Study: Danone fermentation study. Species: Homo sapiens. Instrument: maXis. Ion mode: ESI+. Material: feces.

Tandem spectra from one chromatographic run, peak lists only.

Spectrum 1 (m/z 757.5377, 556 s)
peaks:
- [117.089, 100]
- [438.292, 79]
- [99.078, 65]
- [467.311, 53]
- [505.336, 53]
- [157.121, 51]
- [325.218, 49]
- [409.269, 48]
- [175.129, 44]
- [496.328, 44]
- [186.125, 40]
- [267.178, 40]
- [438.791, 40]
- [389.254, 37]

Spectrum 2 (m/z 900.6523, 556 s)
peaks:
- [900.649, 100]
- [175.135, 38]
- [897.662, 33]
- [621.420, 31]
- [117.088, 21]
- [899.134, 20]
- [115.074, 19]
- [737.509, 18]
- [587.555, 18]
- [389.250, 15]
- [679.452, 13]
- [157.121, 13]
- [898.669, 13]
- [505.332, 11]

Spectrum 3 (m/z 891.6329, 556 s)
peaks:
- [117.089, 100]
- [889.661, 76]
- [175.132, 74]
- [87.042, 53]
- [273.186, 52]
- [215.147, 45]
- [291.216, 42]
- [302.206, 41]
- [233.176, 35]
- [115.076, 32]
- [505.333, 30]
- [331.228, 29]
- [99.080, 29]
- [889.544, 28]

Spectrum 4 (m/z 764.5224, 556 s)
peaks:
- [764.529, 100]
- [762.518, 48]
- [763.015, 33]
- [762.872, 21]
- [99.080, 17]
- [157.121, 9]
- [101.072, 7]
- [679.458, 7]
- [117.091, 7]
- [175.134, 7]
- [267.176, 7]
- [447.295, 7]
- [563.382, 7]
- [737.507, 6]

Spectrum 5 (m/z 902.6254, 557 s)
peaks:
- [902.623, 100]
- [900.150, 24]
- [900.648, 24]
- [117.089, 7]
- [899.635, 5]
- [233.170, 3]
- [175.135, 3]
- [587.555, 3]
- [447.294, 3]
- [621.419, 3]
- [563.376, 3]
- [898.659, 2]
- [734.543, 2]
- [737.499, 2]

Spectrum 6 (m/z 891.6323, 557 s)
peaks:
- [175.131, 100]
- [117.089, 90]
- [244.165, 69]
- [273.185, 62]
- [889.649, 50]
- [621.417, 45]
- [215.144, 39]
- [233.175, 38]
- [888.099, 37]
- [447.288, 36]
- [87.041, 32]
- [887.599, 27]
- [737.496, 27]
- [115.073, 27]

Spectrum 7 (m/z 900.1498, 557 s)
peaks:
- [900.150, 100]
- [117.090, 44]
- [679.456, 26]
- [737.509, 21]
- [853.577, 19]
- [897.651, 19]
- [505.327, 18]
- [795.538, 17]
- [175.132, 16]
- [898.169, 14]
- [157.124, 13]
- [897.592, 12]
- [99.079, 12]
- [233.176, 11]

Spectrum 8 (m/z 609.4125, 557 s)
peaks:
- [609.412, 100]
- [117.090, 20]
- [87.043, 15]
- [99.080, 11]
- [186.124, 10]
- [267.156, 9]
- [175.132, 9]
- [233.178, 8]
- [607.483, 7]
- [606.442, 7]
- [501.461, 7]
- [497.325, 7]
- [331.180, 6]
- [424.361, 6]

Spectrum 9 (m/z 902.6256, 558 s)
peaks:
- [902.623, 100]
- [900.651, 26]
- [900.147, 21]
- [899.641, 4]
- [117.089, 3]
- [679.467, 3]
- [737.501, 3]
- [563.377, 2]
- [899.140, 2]
- [233.174, 2]
- [898.680, 2]
- [175.131, 2]
- [215.143, 2]
- [621.416, 2]

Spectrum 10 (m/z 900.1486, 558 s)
peaks:
- [900.146, 100]
- [117.090, 31]
- [621.420, 29]
- [175.130, 24]
- [737.499, 20]
- [505.334, 19]
- [447.297, 17]
- [897.673, 17]
- [679.465, 16]
- [233.174, 15]
- [331.213, 15]
- [898.172, 14]
- [563.380, 14]
- [738.505, 14]

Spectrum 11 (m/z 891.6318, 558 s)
peaks:
- [117.089, 100]
- [175.131, 41]
- [302.207, 40]
- [273.186, 35]
- [157.123, 31]
- [244.162, 31]
- [99.078, 30]
- [447.296, 28]
- [889.662, 28]
- [101.095, 26]
- [233.173, 26]
- [887.596, 25]
- [888.597, 24]
- [215.143, 24]

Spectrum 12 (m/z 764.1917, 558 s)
peaks:
- [764.192, 100]
- [762.520, 67]
- [99.078, 15]
- [157.120, 14]
- [760.543, 13]
- [679.460, 13]
- [101.070, 12]
- [305.869, 11]
- [117.089, 11]
- [554.370, 10]
- [409.274, 8]
- [737.511, 8]
- [563.375, 8]
- [115.075, 7]

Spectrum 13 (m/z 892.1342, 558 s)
peaks:
- [117.090, 100]
- [175.132, 88]
- [273.188, 65]
- [233.174, 55]
- [244.165, 52]
- [302.205, 50]
- [99.079, 44]
- [215.148, 42]
- [157.120, 38]
- [87.043, 38]
- [563.378, 37]
- [447.302, 36]
- [101.094, 35]
- [186.123, 34]

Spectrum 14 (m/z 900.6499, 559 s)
peaks:
- [900.648, 100]
- [505.340, 19]
- [117.090, 19]
- [563.378, 18]
- [233.171, 18]
- [175.132, 16]
- [621.414, 15]
- [897.663, 14]
- [899.143, 14]
- [679.454, 14]
- [389.253, 13]
- [447.291, 13]
- [853.583, 10]
- [737.503, 9]

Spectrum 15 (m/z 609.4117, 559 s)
peaks:
- [609.414, 100]
- [81.030, 6]
- [186.125, 5]
- [505.336, 5]
- [117.088, 5]
- [247.827, 5]
- [389.251, 4]
- [273.186, 4]
- [305.872, 4]
- [563.373, 4]
- [467.812, 4]
- [606.435, 4]
- [607.433, 3]
- [487.327, 3]

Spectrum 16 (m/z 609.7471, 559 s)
peaks:
- [609.748, 100]
- [117.090, 9]
- [247.831, 7]
- [215.143, 6]
- [186.121, 6]
- [248.169, 4]
- [389.249, 4]
- [438.287, 4]
- [305.868, 4]
- [607.479, 4]
- [81.030, 3]
- [447.293, 3]
- [99.078, 3]
- [302.204, 3]

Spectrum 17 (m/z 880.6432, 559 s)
peaks:
- [117.089, 100]
- [175.132, 87]
- [233.174, 77]
- [108.084, 45]
- [204.155, 44]
- [291.215, 39]
- [262.195, 39]
- [115.073, 37]
- [87.043, 36]
- [878.622, 31]
- [157.122, 30]
- [234.178, 29]
- [101.094, 27]
- [99.079, 24]

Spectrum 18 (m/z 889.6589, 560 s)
peaks:
- [117.090, 100]
- [887.604, 85]
- [175.133, 79]
- [888.104, 69]
- [273.185, 67]
- [737.506, 66]
- [244.165, 57]
- [233.175, 57]
- [302.209, 56]
- [99.079, 52]
- [101.095, 50]
- [447.291, 50]
- [795.549, 49]
- [505.339, 47]

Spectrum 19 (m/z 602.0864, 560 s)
peaks:
- [186.126, 100]
- [247.830, 95]
- [273.186, 90]
- [117.091, 84]
- [215.143, 84]
- [244.170, 72]
- [447.290, 70]
- [438.288, 66]
- [599.427, 63]
- [467.306, 54]
- [81.029, 52]
- [599.397, 50]
- [267.181, 49]
- [380.243, 48]

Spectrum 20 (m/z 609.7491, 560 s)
peaks:
- [609.747, 100]
- [447.294, 8]
- [496.334, 6]
- [117.089, 6]
- [175.132, 6]
- [505.329, 5]
- [380.249, 5]
- [563.385, 5]
- [273.185, 5]
- [429.279, 5]
- [99.079, 4]
- [81.032, 4]
- [607.449, 4]
- [247.828, 4]

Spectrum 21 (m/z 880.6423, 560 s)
peaks:
- [175.133, 100]
- [117.090, 76]
- [233.174, 64]
- [87.043, 57]
- [291.216, 42]
- [262.197, 41]
- [157.123, 34]
- [115.075, 30]
- [349.257, 26]
- [101.094, 26]
- [108.086, 24]
- [204.152, 23]
- [320.236, 20]
- [99.078, 19]

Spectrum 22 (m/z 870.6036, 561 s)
peaks:
- [593.275, 100]
- [870.604, 96]
- [87.043, 66]
- [533.253, 38]
- [850.082, 33]
- [867.609, 27]
- [594.279, 27]
- [868.131, 25]
- [592.267, 24]
- [203.130, 20]
- [117.090, 19]
- [534.263, 18]
- [868.624, 17]
- [710.661, 16]

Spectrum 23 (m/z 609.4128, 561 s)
peaks:
- [609.413, 100]
- [186.123, 6]
- [389.244, 4]
- [117.090, 4]
- [505.333, 4]
- [447.291, 4]
- [233.175, 4]
- [99.078, 4]
- [247.827, 3]
- [351.226, 3]
- [273.187, 3]
- [563.373, 3]
- [267.181, 3]
- [228.814, 3]

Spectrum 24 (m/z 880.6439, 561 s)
peaks:
- [233.173, 100]
- [117.091, 94]
- [175.132, 73]
- [204.154, 50]
- [115.075, 43]
- [291.217, 42]
- [108.085, 36]
- [262.196, 36]
- [87.041, 35]
- [99.078, 31]
- [157.121, 26]
- [101.095, 23]
- [320.238, 20]
- [159.139, 17]

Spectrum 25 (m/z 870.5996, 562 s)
peaks:
- [870.599, 100]
- [593.276, 72]
- [87.043, 50]
- [850.081, 39]
- [849.579, 35]
- [533.255, 32]
- [175.131, 23]
- [594.277, 23]
- [867.629, 22]
- [203.127, 21]
- [850.573, 21]
- [592.269, 21]
- [117.090, 16]
- [868.121, 15]

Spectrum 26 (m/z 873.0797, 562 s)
peaks:
- [873.079, 100]
- [870.600, 35]
- [871.578, 32]
- [870.104, 32]
- [871.105, 20]
- [87.043, 18]
- [593.275, 16]
- [533.252, 9]
- [850.075, 8]
- [592.274, 6]
- [534.256, 6]
- [849.575, 5]
- [850.577, 5]
- [145.087, 4]

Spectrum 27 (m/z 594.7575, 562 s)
peaks:
- [175.131, 100]
- [117.089, 100]
- [310.312, 76]
- [108.084, 65]
- [166.129, 62]
- [195.150, 58]
- [87.043, 52]
- [291.217, 50]
- [137.106, 48]
- [505.332, 48]
- [215.154, 46]
- [233.176, 36]
- [81.028, 35]
- [563.374, 34]

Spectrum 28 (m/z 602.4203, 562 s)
peaks:
- [117.090, 100]
- [447.301, 69]
- [99.080, 63]
- [186.124, 57]
- [505.338, 53]
- [302.210, 53]
- [438.286, 49]
- [409.264, 46]
- [247.829, 43]
- [81.029, 42]
- [175.131, 41]
- [496.332, 41]
- [267.176, 39]
- [389.248, 38]

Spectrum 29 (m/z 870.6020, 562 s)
peaks:
- [870.599, 100]
- [593.273, 98]
- [87.043, 89]
- [850.077, 36]
- [849.577, 35]
- [867.626, 34]
- [592.265, 31]
- [594.282, 30]
- [533.257, 30]
- [117.090, 26]
- [868.125, 26]
- [175.130, 19]
- [203.127, 16]
- [475.287, 15]

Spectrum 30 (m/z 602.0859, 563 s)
peaks:
- [447.292, 100]
- [247.829, 77]
- [389.252, 71]
- [117.090, 70]
- [81.031, 67]
- [175.134, 66]
- [267.176, 66]
- [505.334, 66]
- [99.081, 64]
- [186.121, 60]
- [233.174, 57]
- [215.148, 57]
- [438.788, 50]
- [244.167, 49]

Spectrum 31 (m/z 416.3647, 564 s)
peaks:
- [416.364, 100]
- [151.074, 89]
- [191.106, 20]
- [150.066, 13]
- [152.082, 10]
- [177.089, 5]
- [205.121, 4]
- [164.082, 3]

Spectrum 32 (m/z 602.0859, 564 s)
peaks:
- [247.833, 100]
- [117.089, 92]
- [81.030, 87]
- [380.245, 67]
- [186.125, 63]
- [267.180, 62]
- [389.253, 61]
- [99.078, 53]
- [101.095, 53]
- [233.174, 52]
- [447.287, 50]
- [409.261, 47]
- [273.190, 46]
- [244.164, 46]

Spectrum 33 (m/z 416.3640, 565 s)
peaks:
- [416.364, 100]
- [151.075, 51]
- [191.106, 12]
- [150.066, 9]
- [152.080, 7]
- [177.091, 4]
- [123.080, 3]
- [122.073, 2]
- [164.082, 2]
- [205.119, 2]

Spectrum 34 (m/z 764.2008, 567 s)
peaks:
- [764.192, 100]
- [762.548, 23]
- [101.070, 12]
- [447.294, 11]
- [737.499, 9]
- [117.089, 8]
- [87.042, 8]
- [583.392, 7]
- [267.178, 7]
- [563.376, 7]
- [305.871, 7]
- [496.325, 6]
- [233.173, 6]
- [175.135, 6]

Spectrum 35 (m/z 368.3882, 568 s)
peaks:
- [368.389, 100]
- [366.139, 29]
- [165.852, 1]
- [365.141, 1]
- [117.101, 1]
- [187.119, 1]
- [288.228, 1]
- [358.434, 1]

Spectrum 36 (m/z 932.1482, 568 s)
peaks:
- [932.148, 100]
- [930.647, 21]
- [929.170, 18]
- [929.673, 16]
- [930.174, 11]
- [679.456, 5]
- [117.091, 5]
- [389.252, 5]
- [928.151, 3]
- [331.220, 3]
- [928.648, 3]
- [737.511, 3]
- [621.425, 3]
- [87.041, 3]

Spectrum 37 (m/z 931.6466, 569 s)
peaks:
- [931.646, 100]
- [929.669, 25]
- [929.169, 20]
- [928.666, 6]
- [117.089, 4]
- [928.172, 3]
- [175.133, 3]
- [563.385, 3]
- [679.464, 2]
- [233.174, 2]
- [505.331, 2]
- [621.422, 2]
- [737.494, 2]
- [927.697, 2]

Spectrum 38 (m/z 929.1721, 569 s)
peaks:
- [929.168, 100]
- [679.457, 39]
- [175.133, 31]
- [563.382, 26]
- [505.335, 25]
- [926.685, 25]
- [927.181, 23]
- [911.636, 22]
- [795.540, 22]
- [737.499, 20]
- [621.417, 20]
- [853.586, 20]
- [447.288, 18]
- [233.173, 17]

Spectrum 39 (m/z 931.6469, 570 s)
peaks:
- [931.646, 100]
- [929.669, 26]
- [929.167, 23]
- [117.090, 3]
- [928.660, 3]
- [928.155, 3]
- [679.460, 3]
- [447.293, 3]
- [737.507, 3]
- [175.131, 3]
- [505.331, 2]
- [621.415, 2]
- [87.043, 2]
- [853.588, 2]

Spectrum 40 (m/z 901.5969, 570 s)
peaks:
- [901.599, 100]
- [899.624, 27]
- [899.126, 22]
- [87.043, 16]
- [879.100, 8]
- [878.599, 7]
- [880.094, 4]
- [879.594, 4]
- [899.036, 3]
- [117.090, 3]
- [899.262, 3]
- [203.128, 3]
- [621.410, 3]
- [313.194, 3]

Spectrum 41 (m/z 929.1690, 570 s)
peaks:
- [929.166, 100]
- [621.417, 26]
- [795.551, 25]
- [679.463, 25]
- [737.502, 24]
- [447.290, 24]
- [175.132, 21]
- [853.582, 21]
- [563.375, 20]
- [117.092, 18]
- [926.673, 16]
- [313.198, 15]
- [927.189, 15]
- [389.249, 14]

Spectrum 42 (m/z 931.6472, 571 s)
peaks:
- [931.646, 100]
- [929.168, 20]
- [929.671, 17]
- [928.661, 4]
- [621.420, 3]
- [117.090, 3]
- [679.461, 3]
- [563.375, 2]
- [737.496, 2]
- [928.160, 2]
- [853.587, 2]
- [215.144, 1]
- [795.532, 1]
- [854.592, 1]

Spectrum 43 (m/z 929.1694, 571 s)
peaks:
- [929.169, 100]
- [679.461, 28]
- [117.090, 24]
- [795.547, 21]
- [621.408, 20]
- [175.132, 19]
- [563.378, 19]
- [447.295, 18]
- [505.335, 17]
- [737.506, 17]
- [926.696, 16]
- [911.621, 14]
- [927.190, 14]
- [331.222, 12]

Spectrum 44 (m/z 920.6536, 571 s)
peaks:
- [916.620, 100]
- [917.128, 81]
- [175.133, 75]
- [117.090, 75]
- [917.626, 66]
- [677.967, 61]
- [115.074, 54]
- [244.166, 54]
- [789.999, 52]
- [233.176, 48]
- [101.095, 41]
- [447.299, 41]
- [737.506, 41]
- [273.185, 41]

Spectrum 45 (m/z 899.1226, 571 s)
peaks:
- [899.122, 100]
- [87.043, 79]
- [878.594, 39]
- [896.648, 29]
- [897.147, 23]
- [879.603, 18]
- [879.115, 18]
- [203.126, 16]
- [313.199, 15]
- [895.607, 11]
- [233.172, 10]
- [855.599, 9]
- [175.132, 9]
- [880.113, 8]

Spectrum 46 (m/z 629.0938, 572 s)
peaks:
- [629.096, 100]
- [117.088, 5]
- [186.124, 5]
- [248.166, 5]
- [389.251, 5]
- [626.510, 4]
- [625.493, 4]
- [247.833, 4]
- [496.335, 4]
- [81.030, 4]
- [621.419, 4]
- [447.290, 4]
- [438.286, 3]
- [627.461, 3]

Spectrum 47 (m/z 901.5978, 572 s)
peaks:
- [901.599, 100]
- [899.627, 23]
- [899.121, 22]
- [87.043, 13]
- [879.095, 10]
- [878.592, 10]
- [879.593, 6]
- [899.724, 3]
- [475.288, 3]
- [707.461, 3]
- [157.123, 3]
- [898.653, 3]
- [81.031, 3]
- [203.128, 3]

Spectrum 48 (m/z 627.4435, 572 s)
peaks:
- [625.497, 100]
- [447.291, 99]
- [247.832, 67]
- [244.164, 63]
- [389.251, 60]
- [621.413, 59]
- [186.124, 57]
- [267.178, 48]
- [117.089, 45]
- [233.174, 43]
- [380.248, 39]
- [496.331, 38]
- [505.332, 38]
- [255.158, 37]

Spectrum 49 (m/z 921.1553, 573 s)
peaks:
- [175.133, 100]
- [917.128, 85]
- [117.090, 82]
- [917.626, 81]
- [273.187, 75]
- [302.207, 66]
- [101.095, 62]
- [233.172, 61]
- [215.146, 54]
- [186.122, 50]
- [244.166, 47]
- [621.416, 45]
- [115.074, 45]
- [737.499, 42]

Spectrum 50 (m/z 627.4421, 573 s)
peaks:
- [625.497, 100]
- [117.090, 87]
- [627.448, 82]
- [186.124, 66]
- [81.030, 60]
- [505.334, 59]
- [621.415, 51]
- [175.131, 48]
- [305.875, 45]
- [99.080, 43]
- [248.164, 43]
- [267.178, 38]
- [438.284, 38]
- [215.143, 36]

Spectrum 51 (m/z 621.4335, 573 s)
peaks:
- [117.090, 100]
- [619.364, 86]
- [247.830, 82]
- [447.293, 56]
- [186.127, 54]
- [81.030, 54]
- [619.436, 50]
- [215.145, 47]
- [619.080, 45]
- [313.197, 41]
- [505.331, 37]
- [267.177, 33]
- [228.816, 30]
- [175.133, 30]

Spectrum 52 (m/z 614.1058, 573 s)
peaks:
- [108.084, 100]
- [117.089, 85]
- [186.123, 57]
- [175.134, 54]
- [81.029, 46]
- [99.078, 41]
- [157.120, 40]
- [611.395, 38]
- [137.105, 34]
- [224.172, 34]
- [195.152, 33]
- [101.097, 32]
- [447.288, 30]
- [611.881, 26]

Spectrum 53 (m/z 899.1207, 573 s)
peaks:
- [899.125, 100]
- [87.043, 59]
- [878.600, 45]
- [896.643, 22]
- [895.119, 20]
- [879.097, 19]
- [203.127, 14]
- [879.601, 14]
- [897.140, 11]
- [897.590, 10]
- [261.171, 9]
- [175.134, 8]
- [475.294, 8]
- [897.300, 8]

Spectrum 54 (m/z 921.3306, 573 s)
peaks:
- [117.112, 100]
- [917.798, 83]
- [917.304, 80]
- [175.165, 79]
- [302.265, 75]
- [215.186, 74]
- [244.211, 69]
- [273.238, 66]
- [233.218, 54]
- [101.114, 54]
- [99.097, 49]
- [563.483, 46]
- [157.151, 45]
- [679.588, 44]

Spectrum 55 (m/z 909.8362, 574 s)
peaks:
- [117.113, 100]
- [175.167, 94]
- [233.217, 83]
- [87.059, 46]
- [115.096, 34]
- [291.275, 34]
- [108.107, 28]
- [262.744, 27]
- [262.242, 25]
- [99.099, 25]
- [157.151, 24]
- [173.146, 22]
- [907.789, 17]
- [349.325, 17]

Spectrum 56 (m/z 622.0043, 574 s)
peaks:
- [247.923, 100]
- [117.134, 86]
- [186.195, 85]
- [619.606, 73]
- [447.462, 61]
- [233.264, 59]
- [619.678, 53]
- [273.291, 52]
- [467.482, 52]
- [248.261, 51]
- [99.117, 51]
- [305.989, 50]
- [101.133, 48]
- [215.227, 45]

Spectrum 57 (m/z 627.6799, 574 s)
peaks:
- [625.739, 100]
- [447.462, 33]
- [117.134, 32]
- [247.922, 31]
- [389.402, 31]
- [186.195, 27]
- [621.656, 27]
- [563.592, 24]
- [627.682, 22]
- [317.293, 22]
- [380.394, 21]
- [99.116, 20]
- [467.484, 19]
- [267.279, 18]

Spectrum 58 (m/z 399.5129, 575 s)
peaks:
- [97.100, 100]
- [123.128, 38]
- [109.105, 29]
- [187.221, 14]
- [241.288, 11]
- [110.108, 11]
- [227.263, 10]
- [397.470, 10]
- [159.176, 10]
- [255.300, 9]
- [83.074, 9]
- [133.152, 9]
- [98.103, 8]
- [105.081, 8]

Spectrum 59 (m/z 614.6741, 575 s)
peaks:
- [117.134, 100]
- [108.126, 95]
- [137.159, 63]
- [215.229, 62]
- [186.194, 52]
- [447.462, 49]
- [233.265, 47]
- [99.115, 45]
- [563.589, 44]
- [175.197, 32]
- [166.183, 30]
- [87.076, 29]
- [115.117, 29]
- [195.881, 29]

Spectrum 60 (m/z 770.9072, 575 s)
peaks:
- [752.890, 100]
- [590.777, 94]
- [753.892, 48]
- [572.760, 44]
- [591.780, 36]
- [87.076, 23]
- [573.752, 22]
- [117.133, 18]
- [754.888, 16]
- [81.060, 15]
- [608.795, 11]
- [574.774, 10]
- [770.905, 9]
- [560.747, 9]
